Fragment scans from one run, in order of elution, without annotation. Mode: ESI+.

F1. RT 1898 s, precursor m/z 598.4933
mz,intensity
411.3636,999
412.3661,291
598.4952,116

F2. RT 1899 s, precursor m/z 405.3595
mz,intensity
97.0045,57
99.0249,355
101.0576,113
104.0445,57
105.0623,57
111.0023,83
113.0278,82
113.1037,59
121.0900,67
126.0395,999
127.0499,94
133.0844,68
274.1792,62
281.2414,116
283.2610,324
286.1661,62
290.2157,165
295.2585,79
296.1649,93
302.1980,57
304.2440,62
320.2456,66
321.1928,60
322.2462,64
331.2966,59
335.2470,59
338.2696,57
347.3244,59
360.3167,89
386.2800,85
387.3459,57
388.3315,83
389.3021,57
390.2777,74
403.3243,314
403.8581,59

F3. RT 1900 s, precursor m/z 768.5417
mz,intensity
109.1058,85
133.0847,122
262.2538,380
283.2839,94
295.6892,261
296.1983,79
309.1925,158
317.6888,97
328.7424,122
339.3274,246
339.7229,78
341.3461,104
353.3418,94
354.7819,96
369.3622,90
376.7871,83
377.3016,110
383.3565,166
397.2356,105
399.3736,74
560.3621,86
560.5460,76
572.5514,258
573.5390,100
577.5131,112
590.5496,640
591.5499,215
634.8986,118
689.5181,73
752.6091,704
753.6142,317
760.0352,285
760.5449,312
761.0369,93
766.5383,116
768.5355,999

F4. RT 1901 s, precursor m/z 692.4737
mz,intensity
117.0910,281
133.0883,858
134.0909,77
252.1638,86
265.1664,145
274.1825,92
295.6935,103
309.1920,180
311.2411,71
313.3096,362
314.3109,139
317.7043,68
319.7632,97
320.2664,76
341.7750,163
342.2815,178
353.2216,136
357.3371,302
358.3409,105
363.7939,136
364.2925,172
385.7986,91
386.3103,104
397.2448,120
441.2686,76
568.8558,134
569.3603,186
680.9827,246
681.4859,580
681.9849,290
682.4849,133
683.4628,88
689.4930,457
689.9988,999
690.4979,539
692.4717,229

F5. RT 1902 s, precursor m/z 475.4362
mz,intensity
289.1018,106
309.2782,999
310.2843,266
345.1650,54
401.2263,254
402.2350,56
457.2923,229
458.2880,106
473.3801,191

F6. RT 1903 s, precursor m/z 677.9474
mz,intensity
117.0916,320
133.0856,252
262.1324,579
283.1761,183
284.1425,514
291.2147,259
291.7314,246
293.2042,181
297.2730,374
299.7355,178
306.1498,470
306.7413,215
309.2026,217
313.3066,472
313.7455,214
335.7736,259
349.2541,252
350.7683,196
352.2357,225
353.2203,235
357.3366,266
357.7586,182
369.3687,358
370.3762,214
374.2472,278
383.1414,186
407.3023,319
439.2115,293
495.2711,267
557.8183,219
663.4575,999
664.4610,336
669.9365,232
670.4424,190
675.5170,252
677.9557,366

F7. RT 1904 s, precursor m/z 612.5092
mz,intensity
257.2522,111
268.2175,103
271.2647,107
279.1707,113
283.2586,126
285.0085,114
287.2555,255
288.2590,103
297.2661,161
301.2690,732
302.2614,101
311.2912,138
315.2927,358
316.2918,105
345.3015,242
355.0719,388
356.0626,217
357.0778,151
363.3078,138
403.3421,537
404.3493,144
415.2580,999
416.2570,100
421.3602,184
422.3556,97
461.3846,162
462.3873,111
569.4190,130
577.4886,110
594.4309,220
595.4924,598
596.4850,299
597.4561,233
598.4618,140
609.6006,118
610.5496,402

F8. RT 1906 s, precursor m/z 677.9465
mz,intensity
115.0734,243
117.0944,399
133.0875,445
262.1361,558
263.1289,241
284.1357,589
291.2111,269
292.2234,236
295.6823,236
297.2773,472
306.1598,403
309.1943,314
313.3048,500
313.7571,232
330.2274,296
342.7664,245
349.2591,345
352.2407,312
353.2342,312
357.3395,475
357.7632,227
369.3681,262
383.1381,486
397.2605,245
407.3193,218
439.2037,418
495.2681,472
557.3060,255
557.8071,252
607.3932,252
663.4640,957
664.4583,299
669.4177,337
669.9261,370
675.4952,263
677.9463,999

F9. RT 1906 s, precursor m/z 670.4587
mz,intensity
117.0907,305
131.0747,83
133.0885,999
134.0897,109
177.1184,92
265.1654,180
269.2819,90
274.1824,129
287.1756,89
295.6911,103
309.1916,206
313.3112,390
314.3119,134
319.7679,104
320.2656,73
341.7767,169
342.2834,133
353.2194,194
357.3389,326
358.3382,157
363.7874,133
364.2922,123
385.8007,75
397.2430,129
538.3346,84
538.8320,76
546.8529,116
547.3454,168
658.9691,184
659.4690,507
659.9716,216
660.4717,99
667.4849,263
667.9863,609
668.4921,299

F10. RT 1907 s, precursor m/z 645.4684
mz,intensity
101.0586,251
117.0913,194
133.0891,567
265.1641,454
269.2812,147
274.1773,163
289.2354,169
295.6975,215
309.1925,558
311.2488,163
313.3085,999
314.3149,280
327.2080,199
341.7805,389
342.2780,251
353.2174,542
357.3358,872
358.3398,254
363.7915,290
364.2885,166
371.2316,162
385.7990,155
397.2433,457
441.2663,267
485.3087,152
516.3234,223
524.8369,240
525.3396,168
529.3257,163
635.3946,205
636.9530,596
637.4629,452
637.9525,220
645.4750,563

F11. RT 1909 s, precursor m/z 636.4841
mz,intensity
101.0614,119
117.0882,455
262.1941,146
269.2561,155
276.2119,131
281.1776,134
283.2624,987
291.2188,999
306.7505,124
309.2294,217
311.3200,554
315.2195,123
344.2600,130
349.2589,708
350.2622,210
367.2606,227
369.3783,693
407.3138,804
408.3056,245
425.3206,130
427.4245,116
465.3435,530
466.3656,117
482.3708,189
498.3791,124
523.3965,268
540.4250,130
581.4098,139
598.4554,135
617.4461,190
619.5562,259
620.5276,292
621.4962,140
633.5786,156
634.4548,249
634.6274,531

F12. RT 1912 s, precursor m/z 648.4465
mz,intensity
89.0567,78
117.0915,307
133.0876,999
134.0925,75
177.1190,99
265.1682,184
269.2755,78
274.1811,89
295.6928,115
309.1950,246
313.3104,502
314.3123,154
319.7630,105
320.2668,111
341.7728,171
342.2779,138
353.2149,242
357.3372,372
358.3407,163
363.7946,125
364.2931,91
397.2465,175
441.2740,125
516.3168,124
516.8125,97
524.8288,127
525.3339,142
636.9575,125
637.4589,432
637.9578,151
645.4700,156
645.9737,303
646.4720,143
648.4513,116

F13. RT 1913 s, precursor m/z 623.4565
mz,intensity
101.0606,325
117.0892,238
133.0886,639
265.1654,418
269.2804,204
283.1743,165
309.1885,469
313.3081,999
314.3135,277
319.7638,236
327.2033,171
341.7791,327
342.2780,233
353.2172,607
357.3360,861
358.3393,246
363.7859,172
397.2466,419
441.2842,207
463.4011,169
485.3001,150
494.3040,295
502.8176,335
503.3107,176
529.3163,140
591.3636,227
614.9535,322
615.4473,249
623.4607,233

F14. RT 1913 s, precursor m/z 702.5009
mz,intensity
109.0985,148
111.1136,177
117.0905,203
133.0898,221
265.1671,255
285.2753,165
291.2190,158
295.6946,183
296.1909,131
309.1888,258
311.3281,109
329.3101,152
339.3249,427
340.3247,148
353.2177,209
354.7952,344
369.3722,281
370.3892,117
376.8040,220
377.2971,119
383.3513,415
397.2530,185
398.8151,149
399.2969,121
415.2568,130
441.2705,143
503.3119,283
560.3453,117
683.5410,136
684.5250,150
685.5157,187
686.5167,120
693.9871,342
694.4885,483
695.0031,152
700.5603,999

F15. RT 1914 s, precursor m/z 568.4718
mz,intensity
109.1002,41
117.0941,42
283.2604,64
284.3000,41
286.2245,47
297.2759,78
301.2730,999
302.2783,289
311.2998,46
359.3156,278
360.3288,70
371.2259,263
372.2705,69
417.3802,53
532.3618,95
550.3876,104
551.4506,266
552.4509,83
553.4385,48
565.5831,83
566.5583,238

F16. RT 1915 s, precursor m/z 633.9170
mz,intensity
115.0809,101
117.0912,723
133.0703,163
262.1822,164
283.2633,273
291.2174,999
299.7230,121
309.2262,138
311.3308,253
313.3123,173
323.1997,124
328.7552,130
349.2537,844
350.2589,154
353.2173,202
357.3492,178
367.2755,111
369.3697,335
397.2529,144
407.3013,782
408.3116,165
425.3172,123
465.3423,520
482.3684,195
523.3855,214
541.4005,116
598.4644,163
617.4573,100
619.5504,185
630.6125,95
631.5862,222

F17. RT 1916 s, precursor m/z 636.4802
mz,intensity
115.0762,123
117.0925,748
133.0720,187
175.1358,131
262.1813,112
283.2624,351
284.7172,134
291.2189,970
292.2181,130
297.2773,153
300.2336,116
309.2037,151
311.3232,290
313.3107,319
349.2641,707
350.2646,264
353.2213,145
357.3369,287
367.2675,141
369.3724,243
407.3001,999
408.3113,218
425.3110,171
465.3440,538
466.3534,157
482.3826,109
483.3675,126
523.3917,329
581.4285,133
598.4413,114
599.4478,124
619.5338,200
620.5466,139
633.9171,105
634.4490,225
634.6133,409

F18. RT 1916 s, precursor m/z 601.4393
mz,intensity
101.0600,265
117.0942,132
133.0878,511
265.1684,228
274.1873,158
283.1714,219
309.1909,393
313.3081,999
314.3137,253
315.3273,157
327.2103,312
353.2126,280
354.2230,188
357.3360,678
358.3400,154
371.2230,184
397.2403,463
398.2491,131
411.3597,228
412.3598,151
415.2506,347
419.3780,188
441.2762,177
459.2800,171
485.3161,135
503.3091,165
507.4292,158
529.3227,131
547.3323,240
591.3706,206
592.3611,215
593.4109,150
598.5372,201
599.5230,262

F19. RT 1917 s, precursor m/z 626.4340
mz,intensity
117.0913,332
131.0667,106
133.0878,999
265.1649,264
274.1800,119
283.1778,127
309.1913,339
311.2408,136
313.3090,623
314.3130,237
327.2042,156
341.7757,117
342.2773,128
353.2163,322
354.2231,107
355.0682,248
357.3367,625
358.3410,211
363.7912,97
371.0996,200
371.2244,101
372.1039,98
397.2489,222
415.2620,126
441.2711,168
494.3099,174
494.8080,136
503.3178,209
614.9443,135
615.4439,255
623.9584,166

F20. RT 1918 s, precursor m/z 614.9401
mz,intensity
101.0653,83
133.0833,123
262.1396,148
271.2451,87
279.1914,91
311.3094,132
313.3009,182
315.2967,226
316.2895,159
353.2089,155
357.3357,99
358.0634,71
391.3266,79
403.3388,83
412.3674,80
413.2708,109
415.2581,999
416.2542,261
421.3546,184
422.3477,96
423.2188,90
423.3688,81
425.3358,119
427.3312,93
462.3756,86
479.3520,108
481.3582,82
528.3454,75
556.2444,87
559.3885,77
577.4616,77
583.3970,98
595.4749,209
597.4749,145
598.4433,167
612.5274,621

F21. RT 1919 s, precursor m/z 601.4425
mz,intensity
89.0562,105
117.0912,268
133.0869,637
265.1695,363
269.2848,135
283.1855,151
289.2374,99
295.6976,101
309.1930,590
311.2310,112
313.3101,999
314.3138,180
327.1995,122
341.7772,156
353.2230,640
357.3359,627
358.3411,246
371.2246,107
397.2443,404
398.2458,109
415.2503,146
441.2754,193
472.2921,230
472.7926,131
480.8002,217
485.3004,179
503.3234,139
529.3333,138
547.3301,121
591.3638,253
592.9193,139
593.4303,114
601.4441,117

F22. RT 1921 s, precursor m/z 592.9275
mz,intensity
95.0800,56
102.1233,40
133.0668,69
269.2466,97
283.2599,97
295.6751,49
297.2785,999
302.1870,60
305.1450,48
321.2512,85
325.3091,57
326.3108,47
327.1868,104
335.2660,50
336.2751,43
351.2169,42
353.2216,42
370.2010,45
393.3063,77
409.2899,50
414.3946,40
455.3432,45
457.3377,43
545.5012,44
549.3871,74
559.3889,81
559.5549,47
560.3994,77
572.4666,46
573.4168,64
574.4233,59
575.4151,48
577.1317,46
577.5538,72
579.4443,218
590.5665,756

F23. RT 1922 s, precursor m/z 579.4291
mz,intensity
117.0872,316
133.0877,860
265.1635,462
269.2744,226
283.1829,265
309.1959,537
311.2247,160
313.3090,999
314.3146,211
353.2206,578
354.2163,161
357.3394,811
358.3407,153
367.3649,329
397.2397,449
419.3694,247
441.2682,410
450.2846,147
459.2865,195
463.4139,239
485.2986,224
547.3365,333
576.5381,385
577.5324,487

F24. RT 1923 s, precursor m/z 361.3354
mz,intensity
52.0751,252
98.0589,323
103.0732,346
107.0793,275
108.0695,220
118.0697,307
124.0442,220
141.1503,236
158.0935,440
175.0757,291
253.9656,283
255.1964,260
272.2855,220
273.1213,362
277.2711,267
288.1918,527
290.1752,559
303.1472,512
303.2667,275
305.1629,999
307.1693,220
314.1872,283
324.3027,220
324.4016,244
328.2567,307
329.1837,275
331.1627,440
342.2361,275
343.2324,228
343.3443,323
345.2416,330
346.2909,252
347.1522,260
348.2101,252
359.2543,716
359.3139,566

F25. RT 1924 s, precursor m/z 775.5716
mz,intensity
101.0652,121
115.0726,180
117.0875,340
283.3031,661
291.2138,362
292.2277,156
297.2638,132
299.7265,106
308.2554,106
309.2210,124
311.3102,169
341.3427,999
342.3379,218
349.2704,277
350.2885,103
355.2332,110
366.2826,127
368.3842,146
369.3737,408
371.1020,144
382.8354,167
399.3866,564
400.3873,194
407.3013,364
408.3232,120
457.4443,160
465.3390,210
466.3497,134
523.3853,411
540.4230,175
541.3901,104
598.4567,127
631.5341,107
656.5130,138
759.5335,162
775.5799,266

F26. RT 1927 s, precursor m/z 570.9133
mz,intensity
101.0576,57
111.1097,63
122.1074,57
283.2606,634
284.3058,62
288.2696,55
301.2810,158
302.2837,103
311.2868,100
315.2979,247
317.2665,72
327.2033,130
353.2302,55
359.3096,98
360.3226,71
365.1642,52
371.2248,976
372.2474,164
372.3971,49
375.3027,63
377.3401,50
417.3538,117
425.3092,76
446.3365,50
456.3739,71
462.3910,52
469.3501,52
471.3523,59
525.4092,52
551.4457,203
552.4623,133
553.4490,144
554.3910,73
555.4491,63
568.1105,67
568.5634,999

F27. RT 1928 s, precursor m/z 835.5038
mz,intensity
115.0712,207
132.0815,233
174.1328,485
283.2954,337
284.3035,144
291.2246,303
300.2434,195
303.2187,159
309.2334,168
311.3364,200
316.2626,177
327.2497,141
335.7609,146
341.3469,999
342.3460,539
349.2566,171
354.3000,328
368.3959,209
369.3770,595
370.3773,200
382.8275,305
383.8448,137
399.3732,557
418.3897,157
423.3463,180
425.3524,182
426.3799,186
457.4242,258
475.4322,166
540.4289,139
558.4284,155
573.5247,249
657.4796,148
662.4104,352
663.3869,346
664.3992,159

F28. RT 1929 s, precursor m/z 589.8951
mz,intensity
85.1062,172
101.0579,199
133.0978,172
269.2745,218
273.2179,267
283.2596,640
283.7379,178
284.2529,227
287.2456,193
291.2198,453
309.1846,313
309.2758,276
313.2979,352
325.3110,251
333.2441,190
335.3204,184
353.2164,432
367.2623,165
368.3946,469
373.2691,205
417.2347,365
429.2355,169
433.3535,233
449.3787,205
451.3301,184
497.3122,199
537.3815,187
543.4608,267
547.5089,172
557.4073,211
570.4811,481
571.4792,306
572.5861,221
587.5328,999

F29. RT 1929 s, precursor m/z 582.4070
mz,intensity
117.0911,256
133.0865,834
265.1603,289
283.1724,200
309.1921,760
313.3107,999
314.3095,510
327.1906,329
353.2199,603
354.2286,172
357.3376,830
358.3373,182
371.2277,930
372.2301,172
377.2044,395
397.2474,510
398.2408,202
421.2530,243
441.2744,240
459.2706,199
463.4019,202
485.2988,223
503.3184,245
547.3304,296
567.4310,179
579.5118,197
580.5807,946

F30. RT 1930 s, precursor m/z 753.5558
mz,intensity
115.0755,186
117.0919,550
270.7115,254
283.2791,184
291.2229,492
295.6887,169
299.2593,165
299.7352,311
306.7552,140
310.2092,167
311.3107,433
312.3081,290
314.2417,144
327.7591,194
328.2445,141
328.7539,200
349.2608,167
350.2610,150
351.2505,207
357.7803,159
367.2691,187
369.3781,325
407.3075,317
424.3237,152
427.4206,216
455.3401,244
465.3418,204
466.3271,138
483.3642,999
484.3901,126
523.3757,139
540.4186,135
541.4078,204
551.5052,191
721.5859,304
751.4906,172

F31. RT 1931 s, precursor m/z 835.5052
mz,intensity
111.1114,37
115.0816,44
117.0945,30
132.0748,34
133.0901,31
174.1340,357
175.1652,48
270.7140,26
283.3011,61
291.2206,36
295.2039,34
306.7518,24
311.3299,102
315.2199,54
318.2893,29
337.2427,26
341.3452,153
342.3489,91
345.2361,50
349.2564,34
359.7859,26
369.3837,51
399.3883,85
400.3684,33
408.3167,33
425.3674,28
427.3174,38
457.4167,31
469.3404,32
499.3963,25
590.3965,32
662.3987,71
663.3784,71
665.4853,25
739.2835,26
835.4973,999

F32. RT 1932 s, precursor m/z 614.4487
mz,intensity
95.0807,202
97.1010,274
98.1017,161
133.0877,219
265.1695,152
266.1605,160
277.3015,215
283.1779,287
285.2766,615
286.2781,161
295.3010,242
309.1918,394
327.2076,453
329.2988,344
339.3243,451
340.3287,156
353.2166,571
371.2376,353
373.2025,209
383.3471,530
384.3471,174
397.2581,283
411.3541,253
415.2603,999
416.2599,238
425.3544,211
441.2569,206
479.3988,255
485.3119,263
591.3651,283
595.4854,480
596.4778,165
597.4609,508
608.3851,310
612.5208,915

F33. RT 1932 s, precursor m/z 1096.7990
mz,intensity
97.0930,14
111.1098,10
113.0547,15
115.0801,25
117.0939,30
118.0871,20
133.0852,45
134.0993,16
135.0871,11
267.1774,12
311.3416,11
325.2621,12
341.3348,8
367.8261,15
369.3548,21
399.4197,10
405.2919,14
441.2297,11
443.4036,13
471.3189,8
527.4485,10
536.3588,16
555.4781,9
603.3913,11
646.5998,8
685.3928,9
727.5352,8
797.5865,13
975.6021,13
993.9772,11
1067.7856,11
1079.7279,19
1080.7842,18
1088.5970,8
1090.6857,10
1096.7985,999

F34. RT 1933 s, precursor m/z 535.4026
mz,intensity
89.0565,344
97.1001,170
133.0870,999
134.0964,183
265.1700,383
269.2813,196
283.1896,175
307.1638,157
309.1879,673
310.1942,163
313.3061,919
314.3209,187
327.1994,411
353.2150,724
357.3414,762
358.3351,228
367.3520,162
371.2350,310
397.2580,354
406.2387,167
415.2538,210
441.2773,306
459.2993,294
460.3047,144
503.3000,852
504.3063,245
532.4962,454
533.4729,642

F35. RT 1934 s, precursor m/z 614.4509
mz,intensity
95.0800,213
117.0959,214
133.0896,420
265.1615,222
285.2820,278
286.2781,211
295.2960,294
309.1917,453
327.2077,217
329.2954,188
339.3303,999
340.3369,261
353.2143,723
371.2311,479
383.3483,536
384.3596,207
397.2421,405
411.3549,242
412.3698,222
415.2649,848
416.2548,266
426.3446,214
441.2699,231
485.3178,372
547.3398,247
591.3735,213
592.3716,190
595.4792,242
596.4858,195
597.4585,197
598.4585,228
605.9097,192
608.3927,246
611.5255,175
612.5174,737

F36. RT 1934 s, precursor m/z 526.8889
mz,intensity
107.0867,55
283.1754,50
315.2927,999
316.2939,325
317.2907,48
327.2119,479
328.2083,89
373.3350,61
374.3348,44
449.3633,57
507.4291,260
507.5660,47
508.4400,92
509.4156,101
523.4965,42
524.5121,469

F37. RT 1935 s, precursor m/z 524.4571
mz,intensity
131.1072,97
283.2786,59
315.2914,999
316.2919,198
327.2036,417
328.2010,85
373.3285,81
391.3450,48
479.4582,44
506.4321,51
507.4322,253
508.4453,53
509.4102,73
521.4843,97
522.5797,544

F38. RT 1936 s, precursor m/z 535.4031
mz,intensity
117.0885,216
133.0875,928
265.1690,297
267.1777,131
269.2799,154
309.1913,999
311.2015,166
313.3095,985
314.3278,206
327.1981,199
353.2173,662
355.2268,136
357.3402,785
358.3416,126
371.2369,179
375.3349,177
377.2074,159
397.2421,317
406.2401,141
415.2535,322
419.3625,138
441.2904,209
459.2884,345
460.2779,198
485.2941,132
503.3082,786
504.3164,183
532.4857,218
533.4748,245

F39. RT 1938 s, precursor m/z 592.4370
mz,intensity
97.0977,143
105.0723,117
115.0714,119
133.0890,399
283.1881,129
287.1741,127
309.2049,192
309.2706,191
311.2426,117
327.2084,174
339.3262,355
340.3452,123
353.2231,393
367.1229,161
368.3940,161
371.2200,165
383.3546,257
384.3693,122
397.2389,225
415.2516,183
441.2624,199
445.4062,158
459.2563,138
485.2829,164
503.3003,131
547.3200,319
559.4267,204
565.3452,140
573.3425,130
577.5028,116
589.5685,156
590.5698,999

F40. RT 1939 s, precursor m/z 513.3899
mz,intensity
91.0541,170
95.0831,174
111.1149,199
117.0915,225
133.0887,631
265.1590,225
269.2833,187
283.1722,190
309.1888,999
310.1909,273
311.2081,161
313.3152,758
314.3128,168
327.2056,853
328.2099,295
351.1839,187
353.2200,549
357.3382,547
371.2247,245
397.2429,384
398.2519,178
415.2506,525
441.2746,232
459.2847,937
496.4003,183
503.3183,707
504.3149,207
507.4486,170
510.5108,628
511.4037,494

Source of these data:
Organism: Micromonospora aurantiaca
Mass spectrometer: micrOTOF-Q II
Preparation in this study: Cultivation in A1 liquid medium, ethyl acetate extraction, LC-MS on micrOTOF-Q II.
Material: culture extract
Medium: A1 liquid medium
Extract: ethyl acetate
Study: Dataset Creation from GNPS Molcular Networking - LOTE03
